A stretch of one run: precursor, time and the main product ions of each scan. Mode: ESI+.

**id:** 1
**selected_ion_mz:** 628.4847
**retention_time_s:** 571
peak_mz Abund
626.518 6
564.514 4
563.519 25
562.964 4
562.510 100
561.502 29
561.435 7
561.393 5
561.329 4
560.499 74
560.384 7
358.960 6
349.214 22
338.823 5
327.225 10
321.152 4
264.228 4
226.951 6
218.917 7
162.046 7
158.960 11
119.088 4
//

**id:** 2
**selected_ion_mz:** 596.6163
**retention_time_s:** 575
peak_mz Abund
594.600 40
593.584 18
593.390 18
393.982 17
358.335 18
324.899 41
256.926 30
228.179 18
226.955 65
200.952 40
177.060 16
158.964 100
137.134 18
132.990 24
//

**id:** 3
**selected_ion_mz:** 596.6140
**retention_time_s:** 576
peak_mz Abund
596.611 100
553.415 10
393.878 6
392.897 6
264.264 6
256.912 7
226.952 30
200.955 12
190.927 5
178.900 5
158.962 15
132.986 8
127.059 6
//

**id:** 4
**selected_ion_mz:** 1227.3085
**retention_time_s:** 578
peak_mz Abund
1227.317 100
1225.307 54
1225.157 7
556.866 7
445.120 6
432.088 7
431.090 11
430.094 7
430.068 6
429.093 22
374.084 10
372.103 6
371.095 10
360.023 6
358.074 7
357.047 21
356.076 6
355.074 30
301.069 8
299.041 6
226.953 6
223.067 6
//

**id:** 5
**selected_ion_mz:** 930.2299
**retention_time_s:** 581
peak_mz Abund
930.224 100
794.591 6
607.452 6
372.094 6
362.908 6
361.025 6
360.032 4
359.067 5
358.059 5
357.073 9
356.078 16
355.057 5
352.897 6
301.058 6
299.050 5
285.007 5
270.985 6
226.951 24
223.061 7
216.919 6
158.962 4
153.055 5
//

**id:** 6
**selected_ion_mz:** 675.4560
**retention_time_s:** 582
peak_mz Abund
673.622 12
673.542 8
673.491 7
672.620 18
609.474 7
608.468 49
608.409 10
607.466 92
607.369 9
607.298 7
416.241 6
328.232 26
328.188 6
327.224 94
326.210 12
325.212 100
325.153 16
270.973 8
226.947 7
211.190 6
200.949 24
158.962 7
//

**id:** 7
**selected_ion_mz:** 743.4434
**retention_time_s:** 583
peak_mz Abund
741.536 6
673.618 11
672.623 20
609.472 16
608.465 60
607.468 100
605.450 5
604.520 9
402.831 5
388.927 5
336.934 6
328.226 9
327.224 79
326.211 23
325.206 100
270.969 10
226.953 17
226.924 5
200.950 30
184.868 5
158.966 10
135.001 6
//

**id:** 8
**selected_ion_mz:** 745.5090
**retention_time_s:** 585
peak_mz Abund
743.502 8
686.441 14
685.429 13
676.598 7
609.383 6
608.445 28
607.465 94
607.384 10
328.232 15
327.227 85
327.138 6
326.210 19
326.145 6
325.208 100
325.153 5
325.116 6
270.975 10
226.950 10
202.986 7
200.951 23
184.073 12
134.996 6
//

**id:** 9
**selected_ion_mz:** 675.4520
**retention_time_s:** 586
peak_mz Abund
672.627 9
635.439 7
609.467 6
608.476 29
607.468 75
607.339 10
551.339 5
551.308 6
495.273 6
336.930 6
328.219 13
328.189 5
327.223 100
327.152 8
326.215 15
325.208 98
325.119 5
270.993 6
226.959 6
226.936 6
200.952 22
135.005 12
//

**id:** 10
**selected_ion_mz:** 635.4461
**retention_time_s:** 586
peak_mz Abund
635.442 100
633.483 4
633.427 9
632.532 7
621.431 6
620.422 15
620.395 9
620.349 7
606.407 5
327.212 7
303.182 5
283.270 7
264.263 11
244.125 7
243.138 18
228.111 5
226.952 50
166.126 5
158.967 20
//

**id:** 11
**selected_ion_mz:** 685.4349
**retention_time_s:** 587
peak_mz Abund
685.435 100
//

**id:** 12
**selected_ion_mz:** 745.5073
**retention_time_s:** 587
peak_mz Abund
687.450 7
686.434 31
686.373 12
685.437 26
685.349 7
676.591 6
618.506 5
610.475 6
609.458 15
609.415 6
608.471 66
608.398 7
607.467 96
607.348 14
328.229 12
327.225 100
327.075 6
326.215 31
325.205 76
270.965 5
200.944 13
200.919 6
//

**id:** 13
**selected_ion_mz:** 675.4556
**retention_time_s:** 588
peak_mz Abund
673.586 4
672.585 4
609.451 11
609.403 3
608.473 32
607.472 76
605.509 3
604.529 6
495.277 5
495.230 3
328.224 11
327.226 92
327.152 3
326.205 13
325.213 100
325.158 13
239.040 3
232.907 3
200.945 12
158.964 3
134.999 5
134.989 4
//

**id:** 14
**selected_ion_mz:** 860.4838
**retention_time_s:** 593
peak_mz Abund
792.623 2
589.543 6
588.530 16
420.866 3
294.940 8
227.952 3
226.951 100
226.891 5
199.119 2
198.128 6
198.112 4
158.963 31
107.965 3
//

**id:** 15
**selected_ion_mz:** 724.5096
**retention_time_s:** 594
peak_mz Abund
687.441 5
686.440 39
685.434 100
685.250 3
590.533 6
589.537 20
588.530 49
588.454 6
588.387 2
//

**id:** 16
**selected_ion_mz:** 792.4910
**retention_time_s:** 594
peak_mz Abund
724.596 8
590.545 7
589.630 6
589.549 15
589.510 17
589.456 6
589.428 6
588.522 48
588.441 8
487.276 6
472.878 7
380.953 6
226.951 74
216.922 13
184.072 9
159.953 7
158.964 100
135.003 7
130.084 6
//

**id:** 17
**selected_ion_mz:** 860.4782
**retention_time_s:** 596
peak_mz Abund
858.627 6
681.564 5
589.535 8
588.537 21
588.488 7
588.425 4
543.161 4
493.231 4
452.952 4
294.952 8
294.932 7
227.952 5
227.029 4
226.949 100
226.863 4
217.022 4
216.924 7
199.133 5
198.125 10
158.964 38
134.998 5
107.965 4
//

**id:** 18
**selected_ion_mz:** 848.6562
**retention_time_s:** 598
peak_mz Abund
848.662 100
588.540 4
328.926 3
270.979 4
269.109 3
226.953 11
216.920 9
209.119 4
206.889 5
205.158 4
185.099 3
162.061 4
158.964 9
134.021 4
//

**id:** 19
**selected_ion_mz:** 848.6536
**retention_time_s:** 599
peak_mz Abund
848.659 100
780.567 2
642.499 3
484.320 2
461.214 2
271.012 3
226.948 12
217.000 2
216.920 5
208.892 2
184.085 2
158.963 5
118.973 2
//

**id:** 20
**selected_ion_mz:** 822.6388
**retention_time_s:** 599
peak_mz Abund
822.642 100
820.639 3
704.430 2
690.632 2
686.453 3
685.428 5
628.601 4
588.519 3
572.484 3
461.175 3
413.217 2
409.309 2
264.269 6
252.255 2
244.977 2
226.951 4
218.909 3
216.919 4
198.963 2
184.075 4
158.967 3
137.070 2
//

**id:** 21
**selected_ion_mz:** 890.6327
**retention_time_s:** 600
peak_mz Abund
888.568 3
845.605 3
844.672 2
844.580 5
825.685 5
825.624 3
824.656 19
824.541 5
823.654 43
822.643 100
822.445 5
270.974 3
226.953 11
225.106 2
222.950 3
218.917 3
217.929 3
212.148 3
164.915 5
162.905 2
158.960 4
134.999 3
//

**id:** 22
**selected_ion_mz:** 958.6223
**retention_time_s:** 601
peak_mz Abund
827.492 3
825.630 3
825.481 3
824.647 9
824.574 5
824.475 6
823.644 49
823.513 4
822.646 100
822.478 3
754.528 3
282.960 3
252.843 3
227.960 3
226.951 18
226.899 3
176.061 3
158.966 5
//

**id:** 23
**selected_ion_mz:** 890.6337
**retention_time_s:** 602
peak_mz Abund
845.637 3
844.629 3
825.652 3
824.659 17
824.504 4
823.649 45
823.536 4
823.452 4
822.640 100
270.974 3
226.950 4
164.920 2
158.966 3
158.937 2
//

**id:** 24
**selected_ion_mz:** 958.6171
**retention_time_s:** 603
peak_mz Abund
955.773 3
844.578 2
825.646 10
824.647 17
824.562 4
824.505 6
823.646 50
823.560 9
823.490 3
823.413 3
823.367 3
822.643 100
822.487 7
822.404 3
582.994 2
311.063 2
226.948 11
216.936 3
164.922 3
158.968 5
109.106 2
//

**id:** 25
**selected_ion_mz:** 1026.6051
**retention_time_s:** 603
peak_mz Abund
934.601 5
846.608 7
845.644 11
844.637 19
844.587 23
844.488 5
844.445 5
825.613 5
824.636 19
823.651 67
823.506 6
822.648 100
822.516 7
507.314 4
447.893 7
379.915 6
294.934 8
243.939 6
226.947 27
216.922 8
164.931 4
158.961 5
//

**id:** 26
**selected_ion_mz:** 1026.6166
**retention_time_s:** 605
peak_mz Abund
846.643 8
845.747 5
845.629 17
845.583 7
844.597 13
844.510 5
825.633 5
825.554 7
824.638 16
824.490 7
823.651 53
823.586 16
822.638 100
822.445 5
717.230 5
636.487 5
633.562 5
372.889 4
226.945 20
158.963 14
142.940 5
116.980 5
//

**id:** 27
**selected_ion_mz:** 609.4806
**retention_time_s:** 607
peak_mz Abund
609.479 16
607.466 2
329.229 3
328.227 23
327.225 100
264.269 7
226.950 2
200.954 5
135.001 4
//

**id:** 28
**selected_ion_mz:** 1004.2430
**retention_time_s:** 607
peak_mz Abund
1004.243 100
694.555 4
609.484 9
601.373 5
533.232 4
431.081 4
430.086 6
429.084 7
429.003 7
375.090 4
373.085 8
372.097 7
360.013 6
358.068 5
357.031 12
356.068 9
355.055 10
300.056 8
299.057 12
285.023 6
226.953 28
158.960 7
//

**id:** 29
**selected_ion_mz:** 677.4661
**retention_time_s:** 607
peak_mz Abund
677.460 2
617.452 2
611.485 7
610.487 19
609.476 49
609.394 5
609.342 3
407.293 2
328.223 19
328.185 5
327.223 100
325.215 2
270.975 9
227.949 2
200.955 6
174.954 2
135.000 6
134.971 2
111.117 2
//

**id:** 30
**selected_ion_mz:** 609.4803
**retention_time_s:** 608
peak_mz Abund
609.477 14
329.233 4
328.230 21
327.226 100
282.280 3
270.979 3
264.260 6
200.955 8
135.005 7
//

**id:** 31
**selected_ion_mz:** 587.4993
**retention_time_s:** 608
peak_mz Abund
587.501 100
585.450 9
328.217 5
327.229 5
324.877 4
305.253 8
305.230 8
305.206 6
216.917 8
158.972 6
135.118 5
135.000 8
132.980 4
114.061 5
//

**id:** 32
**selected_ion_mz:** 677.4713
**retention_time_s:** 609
peak_mz Abund
675.557 4
674.489 3
611.501 6
611.462 5
610.483 12
609.481 52
609.394 11
561.424 2
542.267 3
336.934 2
329.230 4
328.228 23
327.221 100
327.137 3
327.098 3
325.208 4
270.967 7
264.268 3
226.950 4
200.953 12
158.952 2
135.005 7
//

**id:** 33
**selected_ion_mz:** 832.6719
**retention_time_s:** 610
peak_mz Abund
832.670 100
776.525 5
652.600 5
526.246 6
524.252 6
486.260 9
286.894 5
252.283 5
226.952 21
158.963 11
146.975 5
135.000 6
//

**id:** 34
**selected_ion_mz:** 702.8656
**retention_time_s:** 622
peak_mz Abund
701.325 4
700.573 4
634.572 5
633.563 4
362.905 6
294.992 3
294.935 10
227.950 5
226.952 100
216.920 4
187.147 3
186.987 4
158.964 27
135.002 8
134.947 4
//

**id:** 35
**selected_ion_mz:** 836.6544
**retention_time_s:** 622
peak_mz Abund
836.660 100
833.648 4
832.658 7
566.971 3
562.535 3
430.922 11
412.887 3
362.919 14
362.872 4
316.143 3
294.944 7
294.913 4
270.983 3
264.272 4
227.952 5
226.951 50
226.912 8
218.924 3
184.890 4
184.074 7
158.954 7
//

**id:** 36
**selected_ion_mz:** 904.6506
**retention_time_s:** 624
peak_mz Abund
858.633 4
838.666 14
838.602 5
838.543 4
837.663 55
837.536 7
837.487 5
836.656 100
836.552 13
836.373 4
583.833 3
498.902 4
430.904 11
362.925 19
299.201 4
294.943 8
253.003 4
243.953 3
243.922 3
226.949 34
216.922 5
158.965 6
//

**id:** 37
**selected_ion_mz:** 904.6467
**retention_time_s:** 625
peak_mz Abund
860.630 2
859.648 3
858.617 3
839.665 6
838.648 15
837.661 45
837.487 4
836.661 100
836.516 11
836.438 5
833.669 2
431.929 3
430.916 9
430.866 3
362.919 9
294.931 3
226.951 30
216.912 3
175.032 2
158.966 8
149.023 3
135.000 4
//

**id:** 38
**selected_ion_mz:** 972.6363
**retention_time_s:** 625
peak_mz Abund
968.671 7
839.673 5
838.672 11
837.652 50
837.468 10
836.657 100
836.487 7
836.392 5
764.595 3
705.553 4
524.253 4
430.927 11
362.932 12
362.877 4
294.927 5
243.945 7
226.950 29
226.913 8
216.920 7
158.968 10
135.001 5
//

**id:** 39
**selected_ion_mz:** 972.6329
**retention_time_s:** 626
peak_mz Abund
969.691 4
887.746 3
839.658 4
838.674 12
838.575 4
837.661 47
836.656 100
834.675 3
832.642 3
501.188 3
498.907 5
430.920 7
363.930 3
362.921 4
339.190 3
294.940 12
226.950 31
216.924 9
185.057 3
158.966 3
134.998 5
//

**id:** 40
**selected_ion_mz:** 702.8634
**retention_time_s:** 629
peak_mz Abund
699.622 5
632.572 5
430.904 4
429.004 3
372.971 3
362.928 12
362.890 5
294.940 6
226.952 100
216.907 3
158.962 24
//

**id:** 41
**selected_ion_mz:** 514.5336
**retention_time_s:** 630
peak_mz Abund
514.534 100
512.479 5
283.180 3
257.270 3
256.262 5
244.976 5
226.956 4
176.995 3
176.070 4
158.968 5
//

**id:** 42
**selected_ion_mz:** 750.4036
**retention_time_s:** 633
peak_mz Abund
712.387 21
711.383 50
711.250 4
711.192 5
710.383 58
710.270 7
709.382 100
709.257 11
695.362 4
693.367 6
679.556 5
618.575 4
618.533 5
617.556 12
616.558 33
616.478 6
410.864 4
270.978 7
270.955 4
226.949 12
216.915 9
134.993 5
//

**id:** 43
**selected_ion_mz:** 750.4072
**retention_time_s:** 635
peak_mz Abund
750.405 6
712.369 16
711.385 68
711.333 21
710.386 39
710.339 24
709.384 100
709.219 5
679.595 10
678.606 7
617.540 18
616.562 77
616.449 9
616.407 6
344.878 5
270.971 8
226.951 9
216.919 6
163.149 6
135.001 10
//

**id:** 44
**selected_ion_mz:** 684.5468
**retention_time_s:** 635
peak_mz Abund
618.563 8
618.515 9
617.553 20
617.503 9
616.560 100
616.495 14
616.326 5
437.175 4
318.212 5
317.202 16
317.167 4
275.025 5
239.091 6
226.952 12
216.922 5
190.935 5
158.960 10
//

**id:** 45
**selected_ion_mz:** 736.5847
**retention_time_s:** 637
peak_mz Abund
674.482 4
672.650 4
670.594 12
670.559 9
669.598 50
669.520 6
668.593 100
668.380 4
668.187 3
541.038 3
362.922 5
294.940 6
270.981 7
226.953 28
158.962 7
135.010 4
//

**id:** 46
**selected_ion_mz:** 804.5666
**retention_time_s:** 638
peak_mz Abund
745.476 3
671.622 4
670.599 12
670.529 6
669.598 49
668.599 100
668.466 9
668.403 6
622.447 4
526.247 4
526.224 3
524.236 6
466.918 4
439.206 3
226.956 18
200.953 5
175.038 3
158.972 5
158.959 4
107.957 3
//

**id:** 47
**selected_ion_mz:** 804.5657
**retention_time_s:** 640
peak_mz Abund
672.625 4
670.595 10
669.597 44
669.495 7
669.424 4
668.603 100
668.447 9
524.238 11
430.902 4
362.929 10
270.982 5
265.040 4
227.957 7
226.951 31
226.910 5
158.959 10
//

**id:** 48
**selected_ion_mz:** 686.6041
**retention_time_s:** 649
peak_mz Abund
686.608 100
621.449 4
620.529 15
620.482 6
619.523 41
617.529 5
616.565 11
322.205 4
316.296 4
239.101 4
158.967 10
//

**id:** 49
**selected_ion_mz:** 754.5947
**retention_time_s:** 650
peak_mz Abund
712.383 5
708.582 4
690.636 7
689.619 6
688.616 39
688.541 4
688.503 4
687.614 36
687.578 23
687.504 10
687.429 5
686.609 100
685.450 6
620.514 6
619.526 35
619.464 10
619.371 5
616.572 7
344.260 5
242.923 4
226.954 7
174.077 4
//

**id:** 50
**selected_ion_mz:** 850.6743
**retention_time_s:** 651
peak_mz Abund
850.677 100
719.448 2
646.566 3
645.534 4
526.262 2
226.962 2
158.966 3
134.998 2
//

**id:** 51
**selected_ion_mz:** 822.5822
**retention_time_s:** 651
peak_mz Abund
820.646 5
689.643 10
688.610 32
688.527 7
688.475 4
687.615 35
687.582 34
686.603 100
686.440 11
686.383 5
620.525 6
619.524 12
244.995 4
146.987 6
//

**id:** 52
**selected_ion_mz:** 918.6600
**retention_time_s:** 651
peak_mz Abund
872.704 5
854.644 7
853.705 7
853.655 5
852.686 21
851.671 66
850.677 100
850.527 6
850.472 6
715.537 5
686.587 4
652.393 4
226.950 30
208.866 5
158.963 16
//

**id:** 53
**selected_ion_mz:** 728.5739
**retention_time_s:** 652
peak_mz Abund
686.429 5
685.430 14
682.594 3
682.549 5
666.448 2
663.619 5
662.587 18
662.506 3
661.585 36
661.462 3
660.587 100
660.488 10
660.436 5
216.907 3
//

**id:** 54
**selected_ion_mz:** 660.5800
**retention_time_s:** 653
peak_mz Abund
660.585 100
621.042 3
520.968 3
442.137 3
386.996 3
294.189 3
264.258 4
135.022 3
//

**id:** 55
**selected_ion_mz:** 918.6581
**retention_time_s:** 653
peak_mz Abund
872.663 3
872.613 5
872.537 5
853.727 3
853.624 3
852.664 21
852.581 3
851.676 65
851.405 4
850.672 100
850.491 5
687.604 4
660.594 5
600.487 3
526.268 4
362.917 4
270.947 3
226.954 14
216.916 6
158.959 10
135.008 6
//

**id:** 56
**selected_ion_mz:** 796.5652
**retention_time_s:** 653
peak_mz Abund
663.598 4
662.597 12
662.450 2
661.590 45
661.451 2
661.389 2
660.587 100
226.951 3
162.031 2
158.964 2
//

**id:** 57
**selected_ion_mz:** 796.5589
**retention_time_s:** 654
peak_mz Abund
664.604 2
663.615 4
663.559 3
662.601 25
661.589 56
661.464 5
660.587 100
660.456 10
374.278 2
226.972 2
226.948 6
219.197 2
//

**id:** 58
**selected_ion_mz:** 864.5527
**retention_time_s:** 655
peak_mz Abund
689.563 5
662.577 9
661.564 15
660.580 41
660.477 7
465.220 6
289.189 5
227.950 9
226.945 100
226.864 5
158.963 86
//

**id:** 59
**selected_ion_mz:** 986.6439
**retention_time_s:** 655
peak_mz Abund
852.663 21
852.564 6
851.670 51
851.569 10
850.668 100
850.545 14
849.225 5
660.603 5
647.020 5
352.899 6
294.910 6
226.952 18
216.917 7
158.961 15
//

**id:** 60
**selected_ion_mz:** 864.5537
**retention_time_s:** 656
peak_mz Abund
806.545 5
798.581 5
663.596 5
662.596 9
661.602 18
660.604 28
660.558 20
660.417 7
594.485 5
593.481 4
306.885 6
270.981 4
226.949 100
226.912 10
217.033 4
203.997 4
159.971 9
159.954 6
158.963 98
158.924 6
146.997 6
//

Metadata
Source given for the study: animalia
Acquired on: maXis
Preparation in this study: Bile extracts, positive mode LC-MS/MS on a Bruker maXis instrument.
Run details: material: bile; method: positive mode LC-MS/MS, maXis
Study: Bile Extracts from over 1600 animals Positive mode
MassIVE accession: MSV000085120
